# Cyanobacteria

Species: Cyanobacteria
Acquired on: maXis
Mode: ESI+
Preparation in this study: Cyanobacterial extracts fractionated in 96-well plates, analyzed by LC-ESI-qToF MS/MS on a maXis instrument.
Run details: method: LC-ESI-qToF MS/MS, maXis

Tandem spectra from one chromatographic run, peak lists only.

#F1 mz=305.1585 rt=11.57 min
{"ions": [[223.094, 7], [249.178, 5], [254.922, 5], [303.099, 10], [303.131, 6], [305.157, 100]]}

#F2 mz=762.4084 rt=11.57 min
{"ions": [[376.401, 30], [398.385, 17], [400.390, 30], [401.397, 14], [413.368, 16], [416.386, 24], [417.396, 16], [422.380, 24], [424.393, 100], [425.399, 38], [426.410, 25], [427.412, 20], [428.421, 23], [450.405, 31], [451.415, 34], [452.269, 18], [452.426, 42], [458.406, 21], [460.373, 14], [498.471, 16], [719.411, 14], [758.409, 20], [758.472, 19], [759.467, 43], [759.583, 27], [760.422, 57], [760.538, 26], [762.405, 71]]}

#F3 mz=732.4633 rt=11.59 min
{"ions": [[376.392, 17], [377.394, 10], [384.361, 7], [386.377, 19], [398.378, 51], [399.381, 9], [400.395, 10], [424.395, 100], [425.397, 38], [426.408, 78], [427.413, 25], [428.418, 11], [429.390, 10], [594.513, 7], [598.472, 14], [685.479, 7], [686.448, 9], [687.461, 8], [698.495, 7], [698.985, 6], [728.486, 21], [729.435, 12], [729.493, 12], [729.574, 8], [730.461, 71], [730.568, 10], [730.648, 10], [732.462, 88]]}

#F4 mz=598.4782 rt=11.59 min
{"ions": [[133.096, 6], [142.933, 6], [154.086, 7], [186.128, 7], [200.953, 6], [226.185, 6], [255.288, 5], [278.252, 6], [316.188, 5], [352.172, 6], [362.924, 8], [374.383, 8], [375.238, 6], [406.181, 6], [408.301, 7], [492.542, 6], [494.577, 7], [499.473, 6], [561.247, 6], [576.403, 7], [580.441, 6], [594.509, 7], [595.378, 51], [595.516, 13], [595.635, 6], [596.381, 13], [596.502, 8], [598.477, 100]]}

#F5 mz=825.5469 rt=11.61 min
{"ions": [[134.099, 9], [228.143, 8], [327.232, 9], [337.182, 8], [337.244, 8], [337.270, 13], [483.714, 8], [489.980, 9], [505.337, 8], [519.284, 15], [521.310, 36], [522.072, 8], [522.308, 10], [545.309, 14], [546.303, 13], [562.378, 8], [624.515, 8], [740.724, 8], [761.533, 12], [781.447, 10], [821.890, 9], [822.408, 19], [822.605, 11], [822.721, 13], [823.440, 10], [823.530, 10], [823.711, 10], [825.543, 100]]}

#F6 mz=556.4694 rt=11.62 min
{"ions": [[105.071, 8], [109.060, 7], [176.093, 7], [187.064, 7], [195.010, 8], [235.229, 7], [262.245, 7], [263.251, 9], [264.267, 8], [270.073, 8], [511.399, 7], [517.471, 9], [518.028, 7], [535.489, 14], [536.509, 8], [538.530, 9], [539.985, 7], [552.563, 7], [553.228, 11], [553.376, 19], [553.425, 20], [553.612, 5], [553.862, 8], [553.925, 9], [554.368, 16], [554.425, 17], [554.525, 7], [556.468, 100]]}

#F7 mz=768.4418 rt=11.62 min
{"ions": [[374.380, 13], [384.372, 23], [387.305, 14], [418.400, 37], [420.426, 15], [424.392, 88], [425.393, 31], [426.411, 100], [427.414, 47], [428.421, 18], [442.441, 30], [453.431, 26], [460.366, 29], [462.396, 19], [466.402, 14], [468.414, 27], [469.418, 23], [685.547, 25], [686.544, 17], [722.472, 19], [764.400, 42], [764.442, 22], [765.414, 22], [765.478, 29], [766.264, 15], [766.441, 85], [766.556, 23], [768.436, 97]]}

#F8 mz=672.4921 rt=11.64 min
{"ions": [[119.082, 10], [132.081, 6], [142.939, 8], [155.083, 9], [163.029, 6], [165.072, 9], [175.028, 10], [372.363, 68], [373.364, 28], [374.378, 43], [375.381, 13], [397.372, 6], [398.378, 51], [399.381, 35], [400.393, 100], [401.396, 35], [402.394, 7], [414.374, 11], [415.380, 9], [430.304, 8], [439.228, 7], [668.450, 8], [669.470, 16], [669.619, 6], [670.482, 88], [670.548, 10], [670.973, 8], [672.489, 98]]}

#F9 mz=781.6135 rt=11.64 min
{"ions": [[166.057, 3], [324.115, 3], [399.372, 3], [402.405, 7], [436.351, 3], [440.387, 10], [441.397, 4], [442.401, 8], [443.414, 4], [444.412, 5], [450.414, 4], [454.432, 4], [469.408, 3], [470.435, 3], [476.283, 3], [476.435, 3], [478.428, 3], [480.307, 3], [734.481, 4], [736.485, 4], [777.487, 4], [777.525, 5], [778.398, 5], [778.492, 8], [779.399, 6], [779.513, 8], [779.623, 5], [781.615, 100]]}

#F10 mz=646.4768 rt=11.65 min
{"ions": [[129.067, 7], [142.945, 7], [222.141, 8], [292.213, 5], [320.673, 7], [368.339, 5], [372.362, 35], [373.114, 5], [373.369, 22], [374.378, 100], [375.382, 39], [376.384, 12], [424.394, 6], [426.410, 7], [469.316, 5], [473.465, 6], [564.494, 5], [575.391, 7], [584.358, 7], [588.932, 6], [606.433, 5], [631.318, 5], [631.547, 5], [642.459, 6], [642.921, 6], [643.450, 10], [644.465, 56], [646.475, 33]]}

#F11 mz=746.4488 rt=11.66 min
{"ions": [[185.043, 11], [263.236, 11], [285.243, 22], [313.275, 11], [337.275, 18], [372.360, 11], [398.379, 16], [400.392, 42], [401.396, 22], [402.410, 14], [440.388, 29], [442.404, 29], [443.410, 14], [444.420, 10], [469.277, 100], [470.282, 23], [495.293, 16], [497.307, 21], [521.308, 76], [522.310, 22], [523.320, 11], [702.429, 14], [742.423, 21], [743.432, 17], [743.544, 10], [744.433, 62], [744.593, 11], [746.452, 67]]}

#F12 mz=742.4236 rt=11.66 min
{"ions": [[125.070, 7], [244.208, 6], [285.241, 7], [337.276, 7], [350.191, 9], [398.378, 62], [399.382, 28], [400.392, 100], [401.397, 36], [402.403, 10], [426.418, 7], [436.355, 7], [437.392, 7], [438.376, 7], [438.408, 15], [440.387, 18], [441.402, 8], [442.399, 18], [444.419, 6], [468.418, 7], [547.472, 6], [708.471, 7], [738.395, 19], [739.211, 12], [739.397, 13], [740.406, 45], [740.526, 16], [742.430, 42]]}

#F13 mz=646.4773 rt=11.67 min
{"ions": [[103.053, 9], [105.889, 9], [142.941, 12], [143.085, 9], [159.124, 10], [195.102, 10], [239.137, 11], [331.893, 10], [334.090, 9], [338.217, 9], [371.354, 9], [372.360, 50], [373.368, 29], [374.376, 100], [375.381, 22], [385.370, 9], [424.413, 9], [426.408, 9], [472.270, 10], [531.968, 10], [590.401, 9], [643.349, 15], [643.400, 23], [643.467, 25], [644.469, 98], [644.660, 9], [644.910, 9], [646.478, 88]]}

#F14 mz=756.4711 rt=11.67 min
{"ions": [[400.391, 17], [402.409, 61], [403.419, 21], [412.392, 13], [414.375, 32], [415.381, 17], [416.388, 42], [417.383, 21], [418.409, 13], [424.398, 36], [447.431, 15], [450.410, 62], [451.411, 32], [452.271, 29], [452.421, 48], [453.426, 24], [607.453, 15], [618.404, 13], [674.491, 15], [752.469, 36], [752.489, 31], [752.499, 43], [753.425, 14], [753.515, 43], [753.600, 14], [754.319, 15], [754.419, 26], [754.501, 100]]}

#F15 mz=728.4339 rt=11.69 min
{"ions": [[376.393, 34], [377.399, 6], [384.364, 7], [386.377, 14], [398.382, 6], [416.385, 10], [419.411, 6], [420.421, 8], [422.382, 7], [424.392, 93], [425.397, 37], [426.408, 67], [427.408, 11], [428.415, 6], [662.432, 6], [684.461, 7], [685.436, 100], [686.437, 57], [687.441, 15], [724.436, 8], [725.428, 9], [725.444, 8], [725.484, 8], [725.523, 8], [726.430, 29], [726.491, 35], [726.582, 6], [728.432, 71]]}

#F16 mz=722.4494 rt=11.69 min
{"ions": [[372.359, 10], [374.377, 14], [375.378, 12], [376.393, 24], [377.402, 7], [412.390, 16], [414.406, 20], [415.376, 11], [415.413, 10], [416.387, 55], [417.393, 13], [420.414, 8], [424.393, 35], [425.397, 12], [425.436, 8], [426.409, 12], [450.410, 8], [682.456, 8], [685.435, 100], [686.436, 33], [718.422, 16], [718.469, 12], [718.531, 12], [719.433, 10], [719.546, 10], [720.445, 36], [720.533, 17], [722.444, 66]]}

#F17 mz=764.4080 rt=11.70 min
{"ions": [[172.789, 11], [374.381, 11], [384.357, 13], [398.382, 11], [400.400, 16], [416.383, 11], [422.382, 14], [424.392, 71], [425.397, 20], [426.409, 100], [427.412, 16], [428.419, 14], [453.428, 18], [454.430, 11], [455.442, 10], [460.413, 14], [496.451, 11], [505.281, 11], [760.409, 11], [760.494, 10], [760.599, 12], [761.363, 31], [761.416, 13], [761.509, 32], [762.417, 40], [762.430, 39], [762.500, 38], [764.408, 73]]}

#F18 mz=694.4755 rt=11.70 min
{"ions": [[103.081, 12], [341.280, 11], [373.357, 10], [376.400, 16], [377.393, 11], [384.360, 11], [386.374, 82], [387.378, 14], [388.394, 57], [389.398, 27], [398.379, 67], [399.378, 26], [400.386, 11], [421.422, 10], [424.391, 94], [425.396, 44], [426.406, 54], [427.415, 28], [647.489, 14], [690.433, 11], [690.490, 19], [691.429, 17], [691.524, 26], [691.561, 18], [691.575, 11], [692.446, 63], [692.513, 52], [694.469, 100]]}

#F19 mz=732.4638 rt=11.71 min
{"ions": [[155.087, 5], [179.058, 5], [376.391, 13], [377.394, 8], [378.398, 7], [386.374, 11], [388.389, 10], [398.377, 18], [399.381, 8], [400.400, 6], [424.393, 93], [425.397, 35], [426.409, 100], [427.414, 49], [428.417, 11], [663.447, 5], [664.444, 5], [686.460, 5], [687.442, 9], [688.442, 5], [728.432, 20], [728.489, 15], [729.009, 5], [729.453, 10], [729.483, 8], [730.462, 65], [730.595, 5], [732.469, 99]]}

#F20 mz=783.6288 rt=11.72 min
{"ions": [[122.097, 18], [226.952, 11], [246.224, 8], [402.405, 7], [426.418, 8], [438.369, 6], [440.390, 14], [441.394, 15], [442.403, 18], [443.410, 15], [444.411, 14], [446.431, 7], [452.428, 7], [476.287, 10], [476.428, 13], [477.426, 6], [478.289, 11], [478.438, 7], [487.450, 6], [741.406, 6], [780.423, 10], [780.497, 13], [780.509, 9], [781.412, 9], [781.429, 9], [781.512, 13], [781.616, 56], [783.630, 100]]}

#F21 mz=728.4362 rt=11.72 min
{"ions": [[262.250, 5], [376.394, 16], [377.393, 7], [386.380, 8], [387.378, 5], [388.385, 6], [416.393, 12], [420.411, 5], [422.378, 4], [424.392, 56], [425.396, 28], [426.409, 47], [427.410, 12], [428.422, 4], [662.458, 6], [682.469, 9], [684.457, 8], [685.435, 100], [686.437, 55], [687.439, 22], [688.452, 6], [724.440, 7], [725.434, 9], [725.518, 21], [726.422, 22], [726.492, 31], [726.575, 5], [728.438, 27]]}

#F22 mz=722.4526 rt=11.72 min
{"ions": [[372.364, 13], [374.377, 4], [376.396, 15], [386.380, 5], [388.397, 8], [398.374, 5], [412.396, 10], [414.408, 12], [415.403, 6], [416.388, 15], [417.393, 10], [424.394, 26], [425.394, 7], [426.404, 11], [450.406, 8], [452.422, 11], [676.416, 4], [678.416, 6], [685.435, 100], [686.435, 25], [687.453, 4], [718.418, 6], [718.544, 8], [719.435, 14], [719.533, 7], [720.452, 30], [720.541, 8], [722.452, 26]]}

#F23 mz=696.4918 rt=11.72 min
{"ions": [[117.073, 8], [142.938, 12], [155.090, 9], [225.024, 8], [232.210, 10], [372.355, 11], [376.392, 23], [384.359, 10], [386.379, 24], [387.378, 17], [388.392, 44], [389.397, 20], [397.420, 9], [398.375, 94], [399.379, 19], [400.394, 54], [424.390, 71], [425.399, 39], [426.406, 73], [427.411, 25], [428.421, 12], [492.379, 8], [692.432, 8], [692.522, 21], [693.459, 18], [693.544, 10], [694.479, 85], [696.497, 100]]}

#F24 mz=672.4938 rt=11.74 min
{"ions": [[105.066, 5], [132.090, 5], [141.047, 6], [166.072, 5], [193.978, 5], [257.231, 5], [283.265, 6], [372.362, 57], [373.364, 12], [374.378, 53], [376.380, 6], [398.376, 44], [399.379, 13], [400.392, 100], [401.397, 36], [402.404, 10], [403.406, 5], [412.393, 5], [535.468, 7], [630.411, 5], [669.464, 15], [669.971, 5], [670.383, 5], [670.481, 54], [670.589, 7], [670.889, 8], [670.965, 5], [672.496, 56]]}

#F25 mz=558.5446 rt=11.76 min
{"ions": [[158.966, 10], [264.277, 11], [269.254, 10], [282.281, 12], [311.316, 10], [352.356, 10], [393.214, 10], [404.406, 12], [421.405, 11], [427.427, 43], [428.433, 14], [433.436, 14], [446.473, 14], [453.431, 14], [459.455, 49], [477.465, 100], [478.466, 20], [479.467, 13], [491.427, 14], [495.472, 79], [496.480, 42], [513.486, 59], [514.494, 11], [537.512, 11], [538.505, 23], [539.555, 11], [555.525, 35], [556.881, 11]]}

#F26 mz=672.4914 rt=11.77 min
{"ions": [[159.119, 8], [188.039, 6], [234.994, 5], [284.293, 5], [372.362, 59], [373.367, 10], [374.379, 38], [375.380, 12], [389.238, 5], [398.377, 40], [399.378, 23], [400.393, 100], [400.473, 5], [401.396, 12], [402.403, 10], [403.412, 6], [414.367, 5], [416.389, 5], [434.387, 5], [450.301, 5], [535.468, 19], [668.472, 6], [669.469, 10], [669.546, 5], [669.955, 8], [670.389, 8], [670.485, 48], [672.495, 70]]}

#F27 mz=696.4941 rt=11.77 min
{"ions": [[155.083, 8], [180.096, 8], [358.346, 9], [386.380, 24], [387.380, 14], [388.395, 46], [389.396, 17], [398.378, 43], [399.380, 15], [400.392, 37], [401.399, 10], [422.406, 8], [424.392, 48], [425.400, 30], [426.408, 80], [427.417, 23], [428.418, 9], [439.183, 8], [440.395, 11], [441.417, 8], [630.411, 9], [655.961, 7], [692.426, 9], [692.522, 11], [693.455, 15], [693.527, 11], [694.473, 50], [696.498, 100]]}

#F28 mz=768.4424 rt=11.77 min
{"ions": [[226.958, 12], [237.018, 10], [274.228, 11], [376.391, 12], [398.376, 15], [416.385, 10], [424.393, 82], [425.399, 36], [426.412, 100], [427.411, 60], [428.423, 15], [452.423, 12], [456.416, 12], [458.435, 11], [460.410, 12], [462.403, 11], [466.400, 17], [468.421, 10], [469.360, 10], [469.946, 10], [485.345, 10], [764.426, 22], [764.636, 12], [765.413, 15], [765.607, 13], [766.435, 66], [766.562, 17], [768.447, 92]]}

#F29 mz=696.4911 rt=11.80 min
{"ions": [[191.089, 11], [195.080, 12], [289.159, 10], [377.401, 17], [386.375, 32], [387.378, 21], [388.395, 33], [389.397, 26], [398.377, 47], [399.383, 33], [400.392, 61], [401.312, 43], [401.407, 11], [424.392, 83], [424.693, 10], [425.396, 28], [426.409, 100], [427.417, 41], [428.425, 21], [440.389, 12], [442.394, 10], [692.459, 13], [692.522, 11], [693.463, 23], [693.514, 10], [694.393, 10], [694.476, 67], [696.488, 97]]}

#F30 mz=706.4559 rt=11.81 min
{"ions": [[105.070, 4], [113.016, 2], [119.089, 1], [131.085, 2], [133.100, 2], [143.085, 2], [193.101, 3], [258.226, 2], [372.359, 10], [373.368, 3], [374.380, 5], [375.379, 2], [398.378, 43], [399.380, 17], [400.394, 100], [401.397, 22], [402.407, 8], [403.410, 4], [495.264, 2], [552.336, 1], [670.482, 3], [672.486, 1], [702.420, 5], [702.507, 2], [703.423, 6], [704.445, 32], [704.815, 2], [706.458, 52]]}

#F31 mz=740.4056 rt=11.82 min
{"ions": [[141.041, 10], [193.103, 9], [390.409, 10], [398.379, 96], [399.380, 33], [400.395, 100], [401.396, 20], [402.405, 14], [426.410, 10], [427.415, 10], [428.422, 12], [429.434, 10], [432.365, 13], [432.422, 11], [433.421, 9], [440.386, 11], [440.428, 16], [442.404, 14], [444.411, 11], [736.385, 12], [736.467, 32], [736.542, 19], [737.381, 11], [737.479, 22], [737.519, 18], [738.391, 55], [738.477, 29], [740.404, 90]]}

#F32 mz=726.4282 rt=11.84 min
{"ions": [[167.084, 11], [194.106, 11], [376.393, 31], [377.388, 13], [384.363, 16], [386.377, 13], [388.389, 15], [414.411, 20], [415.422, 12], [416.386, 32], [424.393, 88], [425.398, 37], [426.409, 91], [427.413, 28], [428.424, 19], [452.421, 10], [682.448, 12], [684.456, 10], [685.436, 46], [686.441, 9], [687.452, 13], [722.464, 20], [723.468, 23], [723.545, 10], [724.422, 41], [724.458, 27], [724.568, 17], [726.432, 100]]}

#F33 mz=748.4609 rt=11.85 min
{"ions": [[372.361, 24], [374.379, 40], [398.375, 16], [399.377, 17], [400.395, 69], [401.394, 21], [402.406, 44], [403.414, 29], [412.395, 16], [414.382, 19], [440.390, 20], [440.426, 34], [442.402, 65], [443.407, 48], [444.414, 41], [447.436, 21], [450.405, 19], [495.295, 27], [744.436, 46], [744.501, 19], [744.828, 16], [745.427, 54], [745.531, 23], [746.367, 18], [746.454, 91], [746.551, 23], [746.843, 26], [748.462, 100]]}

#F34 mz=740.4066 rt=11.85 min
{"ions": [[398.378, 82], [399.381, 25], [400.392, 100], [401.398, 29], [402.401, 11], [426.413, 28], [427.415, 10], [428.419, 14], [429.423, 7], [430.422, 10], [433.429, 12], [438.414, 19], [439.414, 13], [440.390, 23], [441.410, 8], [442.405, 15], [469.431, 9], [495.365, 7], [736.378, 28], [736.476, 27], [736.542, 9], [737.379, 26], [737.476, 16], [737.635, 9], [738.391, 66], [738.496, 28], [738.618, 8], [740.410, 81]]}

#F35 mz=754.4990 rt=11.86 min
{"ions": [[147.118, 14], [261.216, 15], [313.281, 27], [336.255, 10], [402.408, 21], [412.395, 15], [414.375, 20], [414.405, 20], [416.389, 25], [426.402, 13], [443.405, 11], [444.419, 12], [447.424, 11], [450.409, 63], [451.411, 37], [452.421, 43], [453.423, 12], [708.477, 13], [712.473, 11], [750.410, 13], [750.476, 34], [751.459, 25], [751.503, 25], [751.671, 11], [752.366, 11], [752.431, 35], [752.497, 61], [754.500, 100]]}

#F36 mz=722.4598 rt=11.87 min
{"ions": [[372.359, 30], [374.378, 55], [375.382, 32], [376.393, 25], [384.362, 19], [386.377, 20], [400.391, 20], [412.394, 40], [413.402, 24], [414.407, 70], [415.410, 24], [416.391, 74], [417.391, 49], [422.373, 22], [424.393, 75], [425.403, 36], [426.410, 62], [427.416, 19], [450.409, 36], [685.431, 42], [718.437, 37], [718.508, 20], [718.809, 26], [719.443, 36], [719.547, 30], [719.821, 22], [720.467, 73], [722.458, 100]]}

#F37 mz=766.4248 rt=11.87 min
{"ions": [[105.073, 12], [261.021, 12], [313.267, 12], [313.292, 16], [400.394, 19], [424.390, 82], [425.397, 31], [426.410, 100], [427.412, 32], [428.405, 21], [428.429, 12], [430.385, 14], [451.416, 15], [452.428, 15], [453.422, 19], [458.437, 11], [460.413, 14], [463.393, 14], [466.401, 15], [469.408, 15], [591.496, 21], [726.413, 12], [762.411, 17], [763.410, 16], [763.517, 14], [764.409, 48], [764.567, 15], [766.423, 56]]}

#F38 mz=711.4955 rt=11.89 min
{"ions": [[260.231, 5], [327.304, 4], [372.362, 40], [373.366, 15], [374.379, 35], [375.381, 10], [398.376, 20], [399.379, 11], [400.393, 100], [401.396, 41], [402.410, 18], [403.416, 9], [404.419, 5], [412.391, 8], [414.412, 6], [440.428, 4], [441.244, 4], [442.396, 6], [443.410, 5], [444.419, 4], [678.412, 4], [707.358, 6], [707.461, 19], [708.358, 15], [708.457, 81], [709.355, 9], [709.465, 51], [711.494, 23]]}

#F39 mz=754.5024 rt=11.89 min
{"ions": [[193.059, 8], [402.409, 48], [403.420, 8], [404.415, 15], [412.397, 18], [414.372, 11], [414.414, 19], [416.384, 19], [424.395, 9], [442.401, 25], [443.407, 10], [444.419, 13], [445.425, 14], [446.431, 15], [450.274, 9], [450.409, 62], [451.409, 14], [452.425, 44], [453.427, 11], [708.472, 12], [710.477, 14], [711.480, 12], [750.476, 13], [751.469, 19], [751.520, 19], [752.463, 54], [752.505, 78], [754.501, 100]]}

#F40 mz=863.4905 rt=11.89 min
{"ions": [[117.071, 9], [124.938, 9], [159.079, 10], [182.978, 10], [292.108, 10], [412.308, 9], [426.414, 14], [564.113, 9], [583.252, 23], [601.440, 10], [607.251, 18], [608.245, 12], [725.516, 23], [726.516, 11], [727.505, 10], [792.415, 14], [793.403, 13], [818.766, 9], [859.538, 16], [859.711, 11], [860.484, 15], [860.547, 12], [860.651, 11], [861.380, 23], [861.469, 50], [861.548, 26], [861.661, 43], [863.494, 100]]}

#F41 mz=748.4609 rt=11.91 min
{"ions": [[359.074, 14], [372.359, 20], [374.381, 17], [398.378, 38], [400.391, 78], [401.393, 25], [402.407, 34], [403.408, 28], [410.381, 14], [412.392, 23], [426.412, 14], [438.415, 20], [440.388, 33], [440.421, 28], [441.431, 13], [442.402, 79], [443.407, 29], [444.413, 35], [612.490, 25], [744.444, 40], [744.504, 15], [744.826, 15], [745.436, 41], [746.359, 15], [746.455, 100], [746.554, 18], [746.852, 17], [748.463, 97]]}

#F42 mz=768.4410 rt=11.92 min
{"ions": [[192.125, 9], [261.212, 9], [313.271, 27], [335.256, 11], [424.396, 61], [425.397, 52], [426.408, 100], [427.412, 36], [428.424, 23], [430.404, 12], [442.446, 8], [460.381, 13], [460.434, 10], [462.443, 9], [466.407, 16], [468.419, 12], [495.421, 9], [496.322, 8], [565.309, 9], [592.503, 11], [685.561, 11], [721.451, 12], [764.427, 29], [765.426, 24], [765.495, 18], [765.626, 9], [766.423, 42], [768.445, 53]]}

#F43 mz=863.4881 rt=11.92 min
{"ions": [[168.097, 8], [190.866, 8], [205.010, 8], [210.143, 8], [217.004, 8], [336.123, 7], [431.252, 7], [454.292, 8], [469.282, 9], [470.287, 9], [522.486, 7], [525.434, 8], [562.521, 8], [583.250, 22], [584.260, 10], [607.260, 11], [727.527, 7], [734.551, 8], [775.544, 10], [798.600, 13], [859.540, 16], [859.654, 8], [860.329, 10], [860.445, 10], [860.509, 8], [861.475, 12], [861.664, 26], [863.493, 100]]}

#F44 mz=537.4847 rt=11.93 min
{"ions": [[135.001, 1], [139.036, 1], [254.288, 1], [265.962, 1], [280.267, 1], [284.296, 1], [293.129, 1], [327.178, 1], [333.029, 1], [336.934, 1], [358.297, 1], [397.392, 1], [413.259, 1], [453.777, 1], [494.170, 1], [494.528, 1], [500.468, 1], [502.652, 1], [507.801, 1], [509.120, 1], [516.472, 1], [533.530, 1], [534.486, 1], [535.149, 1], [535.269, 1], [535.325, 2], [535.469, 42], [537.485, 100]]}

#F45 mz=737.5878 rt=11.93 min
{"ions": [[127.030, 2], [143.083, 2], [243.118, 2], [398.378, 19], [399.381, 11], [400.394, 33], [401.395, 9], [402.408, 2], [424.392, 7], [425.390, 6], [426.237, 2], [426.411, 31], [427.412, 20], [428.419, 11], [429.430, 3], [438.414, 2], [440.420, 3], [441.250, 2], [469.278, 8], [470.281, 2], [509.315, 2], [517.465, 2], [733.470, 7], [734.368, 8], [734.475, 28], [735.364, 4], [735.480, 20], [737.588, 100]]}

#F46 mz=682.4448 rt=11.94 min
{"ions": [[101.014, 4], [142.945, 3], [372.360, 39], [373.363, 13], [374.213, 4], [374.377, 100], [374.429, 6], [375.379, 27], [376.385, 12], [400.388, 5], [412.398, 6], [414.405, 7], [424.391, 13], [425.391, 6], [426.408, 6], [427.417, 4], [443.397, 3], [444.313, 5], [485.341, 5], [588.019, 4], [618.426, 4], [644.458, 5], [678.420, 19], [679.426, 16], [679.544, 20], [680.446, 47], [680.542, 13], [682.443, 68]]}

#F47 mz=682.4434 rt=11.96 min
{"ions": [[100.994, 4], [119.086, 5], [311.298, 5], [372.362, 41], [373.364, 13], [374.378, 100], [375.382, 28], [376.391, 5], [387.298, 4], [412.397, 8], [414.409, 5], [424.396, 14], [425.394, 4], [426.401, 4], [444.312, 7], [543.510, 4], [595.840, 4], [618.409, 5], [635.444, 7], [645.447, 9], [678.416, 14], [678.534, 6], [679.417, 11], [679.552, 26], [679.857, 4], [680.443, 52], [680.546, 23], [682.444, 62]]}

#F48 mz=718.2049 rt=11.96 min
{"ions": [[145.060, 30], [149.133, 19], [185.106, 15], [236.097, 43], [238.093, 37], [240.093, 14], [254.113, 15], [272.076, 18], [372.360, 68], [373.366, 18], [374.376, 72], [375.381, 19], [387.117, 27], [403.112, 31], [412.398, 25], [414.403, 32], [416.388, 30], [417.392, 15], [452.420, 16], [647.445, 13], [714.394, 48], [714.487, 28], [715.401, 70], [715.507, 17], [716.207, 31], [716.408, 100], [716.526, 39], [718.208, 80]]}

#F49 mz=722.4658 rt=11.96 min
{"ions": [[145.061, 33], [237.103, 17], [276.067, 13], [372.363, 32], [374.377, 38], [375.379, 15], [376.392, 27], [386.374, 24], [412.389, 28], [414.409, 78], [415.409, 15], [416.390, 41], [424.391, 49], [425.401, 15], [426.409, 45], [450.406, 20], [452.424, 42], [453.422, 17], [678.421, 13], [685.436, 32], [718.218, 18], [718.436, 25], [718.546, 13], [718.816, 21], [719.428, 21], [720.198, 22], [720.460, 71], [722.464, 100]]}

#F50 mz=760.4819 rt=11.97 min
{"ions": [[376.392, 12], [402.401, 12], [414.375, 14], [414.414, 20], [416.387, 22], [417.400, 21], [424.392, 71], [425.396, 26], [426.408, 55], [427.417, 15], [450.406, 58], [451.411, 39], [452.425, 100], [453.426, 52], [454.299, 16], [454.436, 20], [455.257, 14], [458.435, 19], [469.279, 22], [713.466, 14], [756.501, 28], [757.396, 24], [757.507, 29], [757.573, 46], [757.653, 15], [758.488, 84], [758.585, 21], [760.471, 66]]}

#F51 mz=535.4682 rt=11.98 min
{"ions": [[129.989, 8], [169.050, 9], [192.095, 7], [229.245, 9], [231.084, 6], [243.217, 8], [269.305, 6], [292.108, 7], [323.663, 7], [338.371, 7], [430.988, 7], [465.182, 6], [468.993, 6], [478.201, 8], [491.669, 6], [492.540, 6], [494.289, 6], [496.278, 8], [496.832, 7], [519.496, 7], [523.227, 7], [532.474, 9], [532.845, 7], [533.314, 7], [533.453, 10], [533.567, 6], [533.852, 7], [535.468, 100]]}
